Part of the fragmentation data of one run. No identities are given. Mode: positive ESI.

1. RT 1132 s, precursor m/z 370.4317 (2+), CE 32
322.952 100
304.942 84
202.873 55
311.294 54
310.932 51
218.869 25
220.885 24
324.950 21
286.932 18
292.921 18
336.967 16
342.881 16
335.392 14
328.942 14

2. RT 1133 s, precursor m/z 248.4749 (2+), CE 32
227.452 100
188.022 56
220.445 49
159.065 46
236.456 46
227.953 41
146.975 35
234.029 30
189.007 26
289.917 25
229.449 25
96.938 23
236.956 20
147.992 19

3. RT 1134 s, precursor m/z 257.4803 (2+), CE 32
210.972 100
196.956 78
180.961 68
202.886 43
218.882 41
194.977 39
125.027 38
217.881 36
224.989 32
80.948 26
219.880 21
227.454 21
243.001 20
214.968 16

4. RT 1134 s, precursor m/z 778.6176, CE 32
778.616 100
184.074 2
203.053 1
244.093 1
726.859 1

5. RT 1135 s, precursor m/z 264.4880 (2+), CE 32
227.451 100
236.457 48
234.459 44
227.952 33
220.444 25
146.975 19
243.464 19
236.957 16
289.918 15
234.960 14
229.450 11
96.937 9
218.447 9
128.965 9

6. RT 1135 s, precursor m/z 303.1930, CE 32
218.890 100
274.908 85
244.890 72
200.879 65
216.874 63
303.189 59
275.847 39
232.892 35
256.895 35
257.841 27
199.873 25
274.851 25
288.969 21
67.935 21

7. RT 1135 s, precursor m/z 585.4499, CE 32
585.450 100
552.449 4
286.962 4
529.384 3
65.046 3
567.436 2
80.948 2
243.139 2
230.934 2
471.307 2
511.378 2
287.957 2
134.972 2
165.050 2

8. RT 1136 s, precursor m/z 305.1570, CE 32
305.158 100
220.884 77
218.868 56
202.874 48
290.962 21
219.875 20
201.865 20
67.935 18
203.880 15
234.900 12
51.940 11
242.905 9
216.890 8
221.885 7

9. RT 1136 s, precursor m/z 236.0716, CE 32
107.962 100
174.006 87
176.022 48
125.971 43
108.959 23
51.940 23
106.964 23
105.034 19
127.968 18
83.930 18
194.000 17
221.955 17
208.047 17
207.967 13

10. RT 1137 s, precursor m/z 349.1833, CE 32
349.183 100
320.959 9
272.982 7
302.949 7
200.879 7
218.891 6
216.873 6
139.015 2
214.894 1
302.776 1
80.947 1
268.990 1
232.905 1
335.041 1

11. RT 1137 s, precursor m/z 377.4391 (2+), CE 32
349.408 100
349.909 48
340.402 33
358.410 26
356.419 23
296.954 19
340.904 18
328.400 18
348.912 16
356.917 14
278.943 12
321.377 12
316.961 12
328.903 11

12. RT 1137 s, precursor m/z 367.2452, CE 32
367.249 100
338.933 52
220.868 17
320.922 17
80.948 11
204.873 6
218.865 6
82.945 6
339.919 6
222.883 6
221.881 6
90.977 5
81.069 4

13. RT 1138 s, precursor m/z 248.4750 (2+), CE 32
227.451 100
188.022 61
236.456 50
159.065 47
227.951 37
146.973 35
220.443 33
147.991 33
289.919 32
234.030 28
229.449 27
189.009 25
233.154 23
99.044 20

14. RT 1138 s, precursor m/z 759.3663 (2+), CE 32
184.074 100
598.891 17
340.181 7
596.899 6
495.213 6
439.916 5
636.459 5
125.000 5
599.897 4

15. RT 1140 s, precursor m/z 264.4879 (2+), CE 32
227.451 100
236.457 49
234.459 46
227.952 32
220.444 22
234.960 18
146.974 18
243.465 18
289.918 16
236.956 14
229.449 13
96.938 9
128.965 8
220.945 7

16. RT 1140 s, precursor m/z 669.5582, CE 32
669.566 100
301.213 51
147.118 6
161.134 5
369.357 4
283.267 4
135.119 3
121.102 2
95.086 2
128.036 2

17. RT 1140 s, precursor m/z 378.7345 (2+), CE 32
349.909 100
350.406 55
340.905 21
258.614 18
332.173 17
356.916 17
350.165 16
341.398 15
328.902 15
349.410 14
347.167 14
347.914 13
350.912 13
358.915 13

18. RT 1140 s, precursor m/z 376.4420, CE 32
348.412 100
90.977 86
296.952 65
278.941 60
348.914 50
339.408 42
202.874 40
218.868 34
266.982 33
316.961 33
302.766 32
158.967 31
352.682 23
320.869 23

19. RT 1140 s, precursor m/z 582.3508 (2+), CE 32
264.269 100
285.961 43
229.937 15
411.792 14
379.030 13
492.815 13
279.001 12
85.028 12
604.599 12
381.032 12
552.214 11
265.270 10
282.278 10
97.028 10

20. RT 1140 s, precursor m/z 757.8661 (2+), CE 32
598.890 100
184.073 97
757.856 57
612.897 40
916.839 28
439.911 25
594.914 23
596.898 23
599.886 21
584.891 16
405.873 14
613.908 12
291.803 12
374.731 12

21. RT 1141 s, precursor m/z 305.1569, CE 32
305.158 100
220.884 73
218.868 59
202.873 47
290.962 21
219.875 20
201.865 20
67.935 19
203.880 14
234.899 12
51.940 11
242.905 9
216.890 8
221.885 7

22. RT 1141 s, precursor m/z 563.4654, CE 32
563.467 100
57.070 1
81.070 1
232.805 1

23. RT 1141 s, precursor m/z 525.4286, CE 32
525.433 100
341.311 3
88.040 2
268.961 1
105.033 1
492.561 1
496.909 1
402.495 1
441.435 1

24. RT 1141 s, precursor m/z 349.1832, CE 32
349.183 100
320.960 9
200.879 7
272.981 7
218.889 7
302.947 6
216.875 6
139.016 2
338.970 1
80.948 1
199.873 1
217.883 1
214.897 1
82.943 1

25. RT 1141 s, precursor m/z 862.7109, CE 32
862.712 100
184.073 9
95.862 3
200.235 3
302.800 2
86.096 2
83.951 1

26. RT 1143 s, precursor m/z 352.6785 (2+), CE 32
352.678 100
459.267 21
278.080 19
403.203 17
324.647 16
262.048 15
191.143 14
323.954 12
305.943 9
57.070 9
344.663 8
246.091 8
203.874 7
271.109 7

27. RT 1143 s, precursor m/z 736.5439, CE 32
74.096 100

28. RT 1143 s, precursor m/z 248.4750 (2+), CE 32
227.451 100
159.064 54
188.022 51
220.444 50
236.454 43
234.028 33
147.991 33
227.952 32
146.974 31
189.006 30
289.917 24
229.448 23
233.153 23
96.938 21

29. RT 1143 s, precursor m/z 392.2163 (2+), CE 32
352.678 100
353.179 72
147.117 9
57.070 9
377.741 8
459.267 8
359.690 6
403.203 6
278.081 5
262.050 5

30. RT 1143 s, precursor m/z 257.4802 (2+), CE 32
210.972 100
180.961 82
196.956 68
125.027 41
224.990 36
202.887 34
218.882 29
194.975 28
217.883 27
166.947 19
227.452 15
219.884 13
243.000 13
67.935 12

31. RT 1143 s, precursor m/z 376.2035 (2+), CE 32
352.679 100
353.181 39
348.411 19
459.262 10
90.977 8
339.406 6
57.071 6
403.202 6
278.078 5
266.985 5
296.955 5
324.647 5
353.680 4
262.048 4

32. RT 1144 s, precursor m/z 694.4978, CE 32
495.267 100
551.328 73
607.392 64
439.205 59
383.141 51
663.454 48
327.078 30
57.070 14
648.434 5
647.419 5
251.047 4

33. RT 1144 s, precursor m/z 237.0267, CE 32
108.959 100
106.944 53
223.064 53
222.954 19
71.049 18
191.020 16
150.990 13
76.933 12
209.030 12
94.944 12
148.973 12
122.975 11
177.007 11
120.960 10

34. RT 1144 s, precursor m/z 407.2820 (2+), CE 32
398.278 100
359.190 89
353.179 81
147.117 72
353.678 52
57.070 49
256.003 37
398.783 35
397.779 35
359.691 31
391.307 27
184.073 27
377.231 23
547.223 19

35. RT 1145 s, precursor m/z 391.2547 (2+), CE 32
147.117 100
359.189 72
149.024 64
377.239 56
57.070 54
377.740 29
359.692 29
282.937 28
352.676 26
376.928 23
300.946 22
547.222 22
491.167 15
370.231 15

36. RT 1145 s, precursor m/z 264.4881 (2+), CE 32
227.452 100
234.459 45
236.457 40
227.952 35
220.443 25
146.974 20
243.464 17
236.958 16
234.960 15
289.917 13
229.449 12
96.938 10
128.964 9
74.937 7

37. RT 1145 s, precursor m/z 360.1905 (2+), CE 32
352.679 100
353.179 69
459.267 12
324.647 10
278.081 10
403.205 9
57.070 8
262.050 7
191.144 6
147.117 5
346.931 5

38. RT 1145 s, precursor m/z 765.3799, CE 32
664.319 100
552.194 38
592.225 35
608.256 28
648.289 25
420.099 23
765.380 22
102.092 7
632.256 7
536.165 7
696.305 7
319.996 7
663.315 6
719.372 6

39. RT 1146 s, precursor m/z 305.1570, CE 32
305.158 100
220.884 67
218.868 53
202.873 45
219.875 20
290.962 19
201.866 19
67.935 17
203.879 15
234.900 11
51.940 10
242.905 9
221.884 8
216.891 7

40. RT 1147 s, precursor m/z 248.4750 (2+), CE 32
227.452 100
188.023 62
220.444 49
159.066 48
236.457 42
227.952 41
146.974 31
234.029 26
289.919 25
96.937 23
186.005 22
147.990 19
216.019 18
233.153 18

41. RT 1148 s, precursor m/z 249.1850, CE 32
249.186 100
233.154 8
227.951 4
147.992 4
146.975 4
189.009 3
96.938 3
236.957 2
220.944 2
217.011 2
116.984 1
203.025 1
161.012 1
203.882 1

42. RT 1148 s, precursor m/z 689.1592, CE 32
689.160 100
73.047 4
361.037 3
299.062 3
227.047 3
169.055 3
544.030 3

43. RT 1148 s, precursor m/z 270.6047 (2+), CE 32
200.898 100
214.913 97
216.890 73
218.890 72
110.957 68
198.880 58
199.890 56
224.950 55
242.960 49
201.893 45
217.893 35
228.939 29
241.964 27
223.955 27

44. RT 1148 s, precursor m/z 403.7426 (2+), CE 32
495.162 100
359.167 90
358.169 41
494.160 33
218.866 25
496.168 18
72.937 18
91.054 17
374.914 17
342.891 16
157.014 15
129.018 15
284.271 15
95.086 13

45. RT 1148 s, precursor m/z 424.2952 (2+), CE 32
184.073 100
399.775 41
399.276 29
398.775 21
86.096 12
293.152 12
279.136 11
408.783 10
294.160 8
280.142 7
259.001 7
415.788 6
125.000 5
286.143 5

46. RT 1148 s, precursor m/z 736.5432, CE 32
74.096 100
184.073 37
185.078 7

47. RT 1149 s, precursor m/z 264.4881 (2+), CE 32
227.452 100
234.459 44
236.457 43
227.952 38
220.444 24
236.957 18
146.975 16
243.465 16
289.918 14
234.960 13
229.448 10
128.964 9
96.938 9
220.945 7

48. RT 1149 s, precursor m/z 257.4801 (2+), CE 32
210.972 100
196.956 83
180.961 72
202.885 44
194.977 43
125.027 42
218.882 40
224.990 35
217.881 29
219.880 19
242.999 18
227.453 16
197.957 15
140.069 15

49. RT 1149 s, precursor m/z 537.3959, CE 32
537.396 100
369.202 1
282.279 1
376.035 1
383.799 1

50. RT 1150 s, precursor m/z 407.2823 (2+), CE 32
398.276 100
184.074 40
398.776 30
397.779 29
391.308 29
256.004 28
104.106 27
391.811 24
80.948 23
360.904 22
400.309 21
86.096 20
57.070 20
302.825 19

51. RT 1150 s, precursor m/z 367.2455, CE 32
367.249 100
338.933 44
220.868 19
80.948 10
204.873 9
302.816 9
222.883 8
82.945 7
208.884 7
320.926 7
219.868 7
218.868 6
90.977 6
190.875 5

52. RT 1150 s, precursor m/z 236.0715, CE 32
107.962 100
174.006 83
176.023 49
125.972 38
108.960 25
106.964 19
175.997 18
51.940 17
208.051 16
221.953 16
83.930 15
130.944 15
105.034 15
127.969 14

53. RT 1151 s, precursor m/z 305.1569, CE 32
305.158 100
220.884 80
218.868 61
202.874 53
290.962 22
201.866 22
219.875 21
67.935 19
203.880 16
234.900 13
51.940 11
242.905 11
216.890 10
221.885 8

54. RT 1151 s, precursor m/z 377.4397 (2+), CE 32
349.409 100
349.907 49
340.404 32
358.413 27
356.413 21
296.947 19
340.905 16
356.918 16
316.961 14
278.943 13
321.380 12
328.902 11
348.913 10
90.977 10

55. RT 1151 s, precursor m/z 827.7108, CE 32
827.709 100
184.074 10
571.470 9
95.085 9
599.495 7
549.492 6
523.481 6
71.086 6
81.070 6
109.101 5
577.516 5
545.456 4
91.962 4
302.797 4

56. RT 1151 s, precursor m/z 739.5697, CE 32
739.570 100
302.790 2
483.333 2
306.295 1
203.053 1
623.662 1
209.882 1
556.223 1
392.968 1
119.072 1
77.978 1

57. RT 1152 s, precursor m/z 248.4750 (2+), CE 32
227.453 100
188.023 68
220.444 58
236.458 57
159.065 55
146.975 43
189.004 41
234.029 41
147.993 41
227.953 40
289.919 33
229.451 25
220.946 22
186.007 21

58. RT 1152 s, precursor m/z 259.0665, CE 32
215.040 100
245.051 96
185.030 29
218.868 24
219.875 23
197.029 16
201.866 10
167.019 9
201.025 9
227.049 8
203.882 7
67.935 7
220.883 6
183.016 5

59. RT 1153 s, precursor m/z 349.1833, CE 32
349.183 100
272.981 9
320.961 8
200.878 7
302.950 7
218.891 6
216.874 6
139.016 2
201.886 1
80.948 1
65.940 1
199.871 1
217.882 1
196.969 1

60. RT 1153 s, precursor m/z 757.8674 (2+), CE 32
598.893 100
184.074 84
757.865 70
612.907 36
596.905 36
916.841 35
439.918 33
594.896 29
599.884 24
435.922 18
771.854 16
405.876 15
584.905 14
917.821 13

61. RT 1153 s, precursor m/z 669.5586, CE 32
669.560 100
301.214 50
80.948 5
311.299 4
147.118 4
150.923 4
109.102 4
113.958 3

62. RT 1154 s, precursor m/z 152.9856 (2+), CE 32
106.964 100
104.948 98
88.953 45
116.946 38
118.964 23
120.979 23
134.958 9
74.938 9
125.039 7
91.940 6
58.943 5
92.949 4

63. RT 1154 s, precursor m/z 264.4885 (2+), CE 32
227.452 100
234.459 46
236.457 45
227.952 32
220.444 23
146.975 19
243.465 17
234.959 15
236.957 14
289.919 14
229.450 13
96.938 9
218.446 9
220.945 8

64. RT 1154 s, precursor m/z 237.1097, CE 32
108.959 100
106.944 51
223.064 46
71.049 22
222.954 16
191.020 15
209.033 13
76.933 11
150.990 11
120.960 10
93.936 10
126.970 10
205.002 10
94.944 10

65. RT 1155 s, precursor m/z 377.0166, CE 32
349.410 100
340.400 32
348.411 27
358.413 27
296.954 22
202.875 18
348.914 16
328.400 16
321.377 14
337.407 14
278.946 14
316.960 12
339.405 12
312.374 12

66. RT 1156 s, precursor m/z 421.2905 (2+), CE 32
184.073 100
412.784 36
236.238 24
411.785 22
86.096 21
302.790 16
80.948 15
341.267 14
125.000 9
134.534 7
104.108 7
208.438 7

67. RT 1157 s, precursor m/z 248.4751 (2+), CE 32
227.452 100
188.022 64
159.064 53
220.444 53
236.456 34
146.975 32
189.007 32
147.991 29
227.952 28
96.938 25
234.029 23
186.007 20
229.450 19
236.958 18

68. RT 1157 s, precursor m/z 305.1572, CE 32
305.158 100
220.884 84
218.868 64
202.873 55
219.875 25
201.866 25
290.964 23
67.935 20
203.880 17
234.900 14
51.940 12
242.906 11
216.890 9
221.885 8

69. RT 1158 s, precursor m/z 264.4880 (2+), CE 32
227.452 100
234.459 41
236.457 39
227.952 29
220.444 22
243.465 16
236.956 15
234.959 15
146.975 15
289.919 14
229.450 11
96.938 9
128.964 8
220.946 8

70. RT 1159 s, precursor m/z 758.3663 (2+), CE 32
184.074 100
598.892 93
439.915 30
596.894 30
612.905 28
599.897 24
916.839 24
594.899 20
405.873 15
917.833 14
453.926 14
584.902 13
291.807 12
435.922 11

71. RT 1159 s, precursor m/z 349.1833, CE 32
349.184 100
320.960 9
302.948 7
272.982 6
200.879 6
218.890 5
216.874 5
139.015 2
338.966 2
199.871 1
284.940 1
268.991 1
80.948 1
64.978 1

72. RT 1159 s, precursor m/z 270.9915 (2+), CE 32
110.957 100
224.949 100
218.890 92
214.913 86
200.893 75
242.960 64
216.876 63
198.884 39
108.941 34
217.885 33
201.892 31
238.968 29
199.876 25
202.893 24

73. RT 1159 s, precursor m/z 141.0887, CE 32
127.035 100
113.019 63
127.015 20
95.008 17
110.941 10
130.982 7
80.945 7
96.963 7
116.967 6
114.092 6
112.957 6
64.935 5
97.933 4
82.946 4

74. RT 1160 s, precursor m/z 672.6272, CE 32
672.627 100
168.140 1

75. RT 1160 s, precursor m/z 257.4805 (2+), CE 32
210.972 100
180.961 79
196.956 75
194.977 43
125.027 38
224.990 37
202.886 37
218.884 31
243.000 24
217.885 24
166.945 21
227.452 17
199.875 15
219.879 14

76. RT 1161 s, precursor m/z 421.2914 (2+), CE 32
184.074 100
412.784 37
411.787 24
506.360 24
86.096 23
412.285 17
337.179 15
336.183 9
125.001 7
355.195 7
262.254 7
251.124 6
256.004 6
80.948 5

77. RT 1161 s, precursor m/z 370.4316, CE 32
322.952 100
311.295 84
304.941 82
202.873 73
310.933 48
218.869 39
220.884 38
335.392 19
324.948 18
292.921 17
328.947 16
342.396 15
342.892 14
336.970 11

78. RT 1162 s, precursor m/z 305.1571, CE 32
305.158 100
220.884 84
218.868 64
202.873 55
219.875 24
290.963 23
201.866 23
67.935 20
203.880 17
234.900 13
51.940 11
242.905 10
216.889 9
221.885 8

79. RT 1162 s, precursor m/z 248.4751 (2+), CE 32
227.452 100
188.022 54
236.457 42
220.445 41
159.065 38
227.952 35
146.975 28
289.918 27
147.993 26
234.030 24
189.007 22
229.450 21
186.006 17
236.957 14

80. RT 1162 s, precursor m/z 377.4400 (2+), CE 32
349.408 100
349.909 44
340.405 29
296.954 17
358.413 16
356.416 15
328.398 15
321.376 13
340.905 12
312.373 11
278.942 10
358.918 10
356.916 9
328.903 9

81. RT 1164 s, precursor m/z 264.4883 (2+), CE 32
227.451 100
234.459 44
236.457 40
227.952 32
220.443 23
243.465 17
146.975 17
234.961 16
236.956 16
289.917 13
229.449 9
96.938 8
128.964 8
209.878 8

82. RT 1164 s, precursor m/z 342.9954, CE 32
283.264 100
284.266 21
240.233 11
294.957 11
80.948 8
312.970 8
276.949 7
302.790 6
214.965 5
57.071 5
311.167 5
95.086 4

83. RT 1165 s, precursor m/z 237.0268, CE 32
108.959 100
106.944 53
223.064 39
71.049 24
222.953 20
191.019 17
122.975 13
150.990 12
209.029 12
76.933 11
94.944 10
205.002 10
120.960 10
126.970 9

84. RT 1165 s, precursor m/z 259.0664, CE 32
245.051 100
215.040 95
185.030 27
218.868 26
219.876 21
197.030 14
167.019 11
201.866 10
203.882 7
67.935 7
201.025 7
183.016 6
227.049 6
220.884 6

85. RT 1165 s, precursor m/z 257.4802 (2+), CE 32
210.972 100
180.961 75
196.957 70
194.976 43
202.887 38
125.027 38
218.881 34
224.985 25
217.882 25
227.454 21
242.999 19
219.881 19
214.968 16
80.948 14

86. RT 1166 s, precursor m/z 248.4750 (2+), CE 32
227.452 100
236.456 67
188.023 65
220.445 47
146.974 43
159.065 42
227.953 39
234.027 32
289.919 29
147.991 27
189.009 25
229.451 23
186.007 20
236.959 19

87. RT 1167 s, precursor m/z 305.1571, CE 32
305.158 100
220.884 81
218.868 63
202.874 53
290.962 24
201.866 23
219.875 23
67.935 20
203.880 17
234.899 13
51.940 12
242.905 11
216.890 9
221.885 8

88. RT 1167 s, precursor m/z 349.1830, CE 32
349.183 100
320.961 9
272.983 8
302.946 8
218.890 6
200.879 5
216.874 5
139.015 2
80.948 2
199.874 2
201.883 1
90.976 1
232.906 1
284.933 1

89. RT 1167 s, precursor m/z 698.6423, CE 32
698.643 100
77.622 4
302.756 2
302.825 1
115.204 1
54.869 1

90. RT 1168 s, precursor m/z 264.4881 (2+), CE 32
227.452 100
236.457 44
234.460 43
227.952 38
220.444 22
146.975 18
243.465 16
234.960 16
236.956 14
289.918 13
229.449 12
96.938 8
128.965 7
209.876 7

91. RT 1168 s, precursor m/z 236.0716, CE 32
107.962 100
174.006 93
125.972 42
176.022 42
108.959 38
175.997 21
51.940 18
106.963 18
106.945 17
208.046 15
221.955 15
127.967 15
207.968 13
83.930 13

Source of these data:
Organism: Homo sapiens
Acquired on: Thermo Q Exactive HF-X Orbitrap
Clinical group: low semen quality
Birth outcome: Live birth
Material: seminal plasma
Sample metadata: chromatography: Reversed phase; Acquity UPLC HSS T3 C18 (100 x 2.1mm, 1.8um); seminal quality: LSQ
Title: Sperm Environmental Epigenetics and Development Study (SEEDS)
